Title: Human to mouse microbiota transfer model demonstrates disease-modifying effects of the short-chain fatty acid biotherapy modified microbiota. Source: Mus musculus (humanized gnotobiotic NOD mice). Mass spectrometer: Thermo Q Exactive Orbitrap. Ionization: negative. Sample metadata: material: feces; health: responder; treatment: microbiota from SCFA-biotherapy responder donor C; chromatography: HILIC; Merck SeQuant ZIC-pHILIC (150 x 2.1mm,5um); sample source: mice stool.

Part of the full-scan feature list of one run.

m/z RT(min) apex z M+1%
293.176 3.60 4.4e6 - -
382.169 3.60 3.4e6 - -
269.149 3.60 3.3e6 - -
314.241 3.63 5.1e6 - -
394.168 3.63 3.3e6 - -
226.112 3.65 1.4e7 - -
271.228 3.65 9.5e6 - -
284.154 3.65 4.1e6 - -
305.141 3.65 3.6e6 - -
564.270 3.66 3.9e6 - -
255.635 3.66 3.4e6 - -
380.153 3.68 7.1e6 - -
496.271 3.68 3.6e6 - -
226.614 3.69 5.6e6 - -
281.130 3.71 1.2e8 2 32
323.124 3.71 2.8e7 1 13
563.267 3.71 9.1e6 - -
349.692 3.71 4.2e6 - -
469.291 3.71 3.0e6 - -
483.311 3.72 2.8e7 1 37
313.238 3.72 2.2e7 - -
471.347 3.72 9.3e6 - -
488.276 3.72 4.6e6 - -
324.124 3.72 4.5e6 - -
486.224 3.72 3.7e6 - -
529.283 3.72 3.0e6 - -
255.133 3.74 9.1e6 - -
322.745 3.74 3.3e6 - -
316.635 3.74 3.0e6 - -
315.254 3.75 2.4e7 1 22
486.330 3.75 1.0e7 - -
323.626 3.77 1.0e7 - -
531.299 3.77 9.1e6 1 36
247.162 3.77 4.1e6 2 36
275.131 3.77 4.1e6 - -
171.139 3.77 3.6e6 - -
316.134 3.78 5.3e6 - -
281.281 3.78 2.9e6 - -
211.134 3.80 3.4e6 - -
227.120 3.80 3.0e6 - -
